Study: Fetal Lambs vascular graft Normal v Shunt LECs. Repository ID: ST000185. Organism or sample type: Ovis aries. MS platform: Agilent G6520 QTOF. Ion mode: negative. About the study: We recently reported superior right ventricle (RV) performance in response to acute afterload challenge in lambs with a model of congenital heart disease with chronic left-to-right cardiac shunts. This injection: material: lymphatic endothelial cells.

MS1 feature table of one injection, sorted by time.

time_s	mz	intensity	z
182	313.167	2.9e3	-
182	389.340	2.4e3	-
182	251.137	2.3e3	-
182	183.009	1.8e3	-
183	341.269	4.6e3	1
183	368.119	4.6e3	-
183	363.326	2.2e3	-
183	582.230	2.0e3	-
183	153.030	1.9e3	-
183	463.222	1.9e3	-
183	397.330	1.7e3	-
184	339.326	5.4e3	1
184	224.092	1.9e3	-
184	339.112	1.8e3	-
184	369.296	1.7e3	-
184	341.114	1.7e3	-
185	359.295	3.8e3	1
185	313.237	2.8e3	-
185	299.151	2.4e3	-
185	361.309	2.4e3	-
185	385.309	2.2e3	-
185	438.266	1.7e3	-
186	357.278	2.8e3	1
186	342.157	2.3e3	-
186	302.989	2.2e3	-
186	333.279	2.1e3	-
186	483.304	2.0e3	-
186	223.099	1.7e3	-
186	351.211	1.7e3	-
186	323.168	1.6e3	-
187	439.274	3.1e3	1
188	256.134	4.0e3	-
188	463.325	2.6e3	-
188	310.281	2.4e3	-
188	309.149	2.3e3	-
188	254.903	1.6e3	-
189	217.978	4.1e3	-
189	1038.613	1.6e3	-
190	209.084	5.8e3	-
190	888.561	5.7e3	1
190	911.565	4.4e3	1
190	235.008	4.0e3	-
190	138.020	3.8e3	-
190	379.250	2.2e3	-
190	165.076	1.9e3	-
191	307.258	4.2e3	1
191	295.257	3.6e3	-
191	405.318	1.9e3	-
191	461.304	1.9e3	-
192	240.913	3.3e3	-
192	909.548	2.5e3	1
192	379.245	2.2e3	-
192	483.295	1.7e3	-
192	422.323	1.7e3	-
192	381.230	1.5e3	-
192	511.310	1.5e3	-
192	349.120	1.5e3	-
193	857.517	4.5e3	1
193	242.911	2.4e3	-
193	160.956	1.5e3	-
194	270.251	3.3e3	-
194	298.247	2.7e3	-
194	169.069	2.5e3	-
194	202.986	1.9e3	-
194	559.300	1.7e3	-
194	907.534	1.5e3	1
195	557.286	5.5e3	1
195	861.547	4.0e3	1
195	859.530	2.8e3	1
195	328.139	2.1e3	-
195	351.219	2.0e3	-
195	377.273	1.7e3	-
195	203.023	1.5e3	-
196	277.213	4.9e3	1
196	509.287	4.3e3	-
196	251.201	2.8e3	-
196	345.243	1.8e3	-
196	341.119	1.6e3	-
196	135.971	1.6e3	-
197	533.286	4.7e3	-
197	195.136	2.8e3	-
197	356.118	2.7e3	-
197	291.208	2.0e3	-
197	358.134	1.5e3	-
198	531.271	3.0e3	1
198	343.235	2.9e3	-
199	230.998	5.6e3	-
199	277.209	4.5e3	-
200	319.228	3.9e3	-
200	254.921	3.3e3	-
200	256.920	2.5e3	-
200	395.288	1.9e3	-
200	377.287	1.7e3	-
200	534.291	1.7e3	1
200	244.200	1.7e3	-
201	166.051	5.1e3	-
201	290.998	2.8e3	-
201	371.141	2.3e3	-
201	253.118	2.2e3	-
201	210.075	1.7e3	-
202	254.925	3.4e3	-
202	321.237	2.1e3	-
202	408.210	1.5e3	-
203	217.012	5.3e3	-
203	213.185	4.4e3	-
203	169.071	2.1e3	-
203	397.209	1.9e3	-
203	182.962	1.5e3	-
204	150.055	5.8e3	-
204	295.228	4.2e3	-
204	291.198	2.5e3	-
204	332.124	1.8e3	-
204	357.166	1.5e3	-
205	283.163	5.8e3	1
205	311.158	4.6e3	-
205	207.067	4.1e3	-
205	466.181	3.4e3	-
205	223.169	1.6e3	-
205	299.146	1.5e3	-
206	175.043	5.6e3	-
206	414.140	3.4e3	-
206	317.208	2.2e3	-
207	473.232	1.9e3	-
208	236.105	3.8e3	-
208	221.154	3.7e3	-
208	115.064	2.5e3	-
208	325.188	2.1e3	-
208	339.111	1.9e3	-
208	224.085	1.5e3	-
208	341.116	1.5e3	-
209	298.244	4.0e3	-
209	263.035	3.1e3	-
209	472.196	2.9e3	-
209	203.005	2.5e3	-
209	220.147	2.1e3	-
209	363.251	1.5e3	-
210	217.011	4.8e3	-
210	185.153	4.3e3	-
210	361.237	4.0e3	1
210	356.126	2.6e3	-
210	613.392	2.4e3	1
210	270.216	1.5e3	-
211	226.020	3.2e3	-
211	355.155	2.8e3	-
211	371.144	2.6e3	-
211	287.221	2.1e3	-
211	413.202	2.0e3	-
211	352.131	1.7e3	-
212	166.071	2.6e3	-
212	285.216	1.9e3	-
212	343.243	1.7e3	-
213	337.232	1.7e3	-
213	163.060	1.5e3	-
214	315.251	4.1e3	1
214	318.122	2.5e3	-
214	201.116	2.0e3	-
214	193.026	2.0e3	-
214	357.146	1.6e3	-
214	278.148	1.6e3	-
214	241.121	1.5e3	-
215	366.110	4.8e3	-
215	215.030	4.7e3	-
215	421.175	4.4e3	-
215	335.222	3.7e3	1
215	227.102	2.7e3	-
215	342.158	1.7e3	-
215	271.106	1.6e3	-
215	222.028	1.5e3	-
215	97.005	1.5e3	-
216	258.076	2.1e3	-
216	381.261	2.1e3	-
216	1151.705	2.0e3	1
217	173.098	3.7e3	-
217	249.055	3.1e3	-
217	330.119	2.9e3	-
217	258.073	1.8e3	-
217	405.144	1.7e3	-
218	204.064	2.4e3	-
218	269.047	2.3e3	-
218	415.216	1.8e3	-
219	316.116	3.6e3	-
219	301.116	3.4e3	-
219	335.106	2.8e3	-
219	353.231	2.7e3	-
219	506.188	1.9e3	-
220	249.018	4.6e3	-
220	188.988	4.1e3	-
220	287.105	2.9e3	-
220	254.899	1.5e3	-
220	254.126	1.5e3	-
221	329.233	2.9e3	-
221	429.291	1.5e3	-
222	194.878	1.6e3	-
223	599.318	5.1e3	1
224	459.172	2.4e3	-
225	517.185	2.9e3	1
225	476.181	2.6e3	-
225	478.148	2.5e3	-
225	528.201	2.4e3	1
225	265.175	2.3e3	-
225	159.103	2.3e3	-
225	365.066	1.7e3	-
225	302.989	1.6e3	-
225	273.124	1.5e3	-
225	97.028	1.5e3	-
227	649.228	4.6e3	-
227	535.081	3.4e3	1
227	653.188	2.2e3	1
227	389.115	2.2e3	-
228	137.071	2.5e3	-
228	185.147	2.2e3	-
228	659.193	1.8e3	1
229	98.025	2.9e3	-
229	333.007	2.4e3	-
229	619.259	2.3e3	-
229	134.060	1.7e3	-
229	189.103	1.7e3	-
230	837.544	4.8e3	-
230	343.089	3.7e3	-
230	171.102	2.5e3	-
230	967.302	1.9e3	1
230	365.068	1.7e3	-
230	650.231	1.6e3	-
231	192.992	3.8e3	-
231	839.561	3.2e3	1
231	234.096	2.8e3	-
231	61.989	2.5e3	-
231	203.004	1.7e3	-
231	462.159	1.7e3	-
233	812.543	5.6e3	1
233	115.048	5.1e3	-
233	401.116	2.5e3	-
233	579.390	1.8e3	-
234	604.329	1.7e3	-
235	786.528	4.3e3	1
235	483.169	4.0e3	-
235	814.557	2.2e3	1
235	349.200	1.7e3	-
236	345.131	3.3e3	-
236	173.107	2.1e3	-
236	369.228	1.5e3	-
237	201.114	1.7e3	-
237	325.186	1.6e3	-
238	366.110	2.3e3	-
238	149.049	2.2e3	-
239	301.118	2.0e3	-
240	243.178	1.9e3	-
240	231.127	1.8e3	-
240	484.179	1.7e3	-
240	510.225	1.5e3	-
241	217.012	3.8e3	-
241	311.154	3.2e3	-
241	138.019	1.9e3	-
243	501.198	2.5e3	-
243	368.121	2.2e3	-
243	383.145	2.0e3	-
243	421.179	1.5e3	-
244	236.092	5.9e3	-
244	345.137	4.4e3	-
244	522.168	3.3e3	1
244	514.283	2.8e3	1
245	500.185	5.3e3	-
245	158.081	3.9e3	-
245	158.121	2.2e3	-
245	407.126	2.1e3	-
245	171.007	2.0e3	-
245	356.140	1.5e3	-
245	379.126	1.5e3	-
246	373.160	4.6e3	-
246	214.049	2.5e3	-
246	385.146	2.4e3	-
247	449.170	2.1e3	-
248	331.126	3.8e3	-
248	170.079	2.6e3	-
248	225.067	1.9e3	-
248	149.048	1.9e3	-
248	356.137	1.6e3	-
249	275.103	2.4e3	-
249	270.148	2.0e3	-
250	235.007	5.7e3	-
251	217.004	3.1e3	-
251	347.241	2.3e3	1
251	256.131	1.8e3	-
252	182.064	4.0e3	-
252	192.996	4.0e3	-
252	368.126	1.8e3	-
252	228.159	1.6e3	-
252	1040.038	1.6e3	-
253	249.056	2.0e3	-
254	373.170	4.3e3	-
254	275.101	3.3e3	-
254	220.065	2.7e3	-
254	637.210	2.1e3	-
254	242.113	2.0e3	-
254	318.118	1.9e3	-
254	302.102	1.6e3	-
255	350.262	2.1e3	-
255	447.177	1.7e3	-
256	188.093	4.6e3	-
256	499.291	2.4e3	-
257	243.064	2.9e3	1
257	270.152	1.5e3	-
258	204.084	3.3e3	-
258	271.107	1.9e3	-
259	336.249	2.9e3	-
259	358.128	2.1e3	-
259	126.904	2.0e3	-
259	349.121	1.8e3	-
260	207.066	3.2e3	-
260	138.055	2.0e3	-
260	121.034	2.0e3	-
260	144.066	1.9e3	-
261	227.103	3.7e3	-
261	227.997	2.9e3	-
261	187.126	2.2e3	-
261	178.976	1.5e3	-
261	159.099	1.5e3	-
262	134.060	2.0e3	-
263	242.012	4.3e3	-
263	325.118	4.1e3	-
263	174.088	4.1e3	-
264	365.240	1.9e3	-
265	556.281	4.4e3	1
265	135.032	2.3e3	-
266	453.180	5.0e3	-
266	109.040	4.4e3	-
266	124.990	2.5e3	-
267	643.210	4.2e3	1
267	497.144	2.3e3	-
267	355.137	1.7e3	-
268	649.217	5.7e3	-
268	643.215	4.4e3	1
268	360.117	4.2e3	-
268	328.145	3.4e3	-
268	817.262	2.4e3	-
268	811.269	2.0e3	1
268	115.058	1.6e3	-
269	325.122	4.4e3	-
269	292.056	3.4e3	-
269	342.146	3.3e3	-
269	671.197	2.9e3	-
269	207.064	2.1e3	-
269	665.192	2.0e3	-
269	354.104	1.7e3	-
270	295.122	4.6e3	-
270	474.157	4.0e3	-
270	230.040	3.6e3	-
270	591.233	3.4e3	-
270	437.197	2.9e3	-
270	620.221	2.4e3	-
270	614.220	2.4e3	-
270	460.174	2.2e3	-
270	344.128	1.9e3	-
270	204.076	1.7e3	-
270	425.169	1.5e3	-
271	182.066	4.9e3	-
271	562.241	4.9e3	-
271	287.103	3.3e3	-
271	268.114	3.1e3	-
271	282.106	2.8e3	-
271	408.205	2.6e3	-
271	520.165	2.3e3	-
271	442.191	1.9e3	-
271	317.137	1.8e3	-
272	253.117	4.1e3	-
272	238.067	2.7e3	-
272	381.100	2.4e3	-
272	225.065	2.4e3	-
273	232.057	4.3e3	-
273	331.117	2.3e3	-
273	351.139	2.2e3	-
274	235.015	5.4e3	-
274	528.161	4.6e3	-
274	376.090	2.9e3	-
274	320.064	2.5e3	-
274	406.112	1.7e3	-
275	487.116	5.9e3	-
275	569.115	4.5e3	-
275	395.107	4.1e3	-
275	587.175	3.3e3	-
275	420.111	3.2e3	-
275	399.031	3.1e3	-
275	610.157	2.8e3	-
275	463.101	2.3e3	-
275	156.028	2.2e3	-
275	338.124	2.0e3	-
275	458.088	2.0e3	-
275	545.103	2.0e3	-
275	517.109	1.9e3	-
275	433.144	1.6e3	-
276	295.050	6.0e3	-
276	266.060	5.9e3	-
276	498.046	4.8e3	-
276	334.046	4.4e3	-
276	598.108	4.1e3	1
276	957.949	3.0e3	-
276	733.114	2.7e3	-
276	317.032	2.7e3	-
276	539.090	2.6e3	-
276	484.055	2.6e3	-
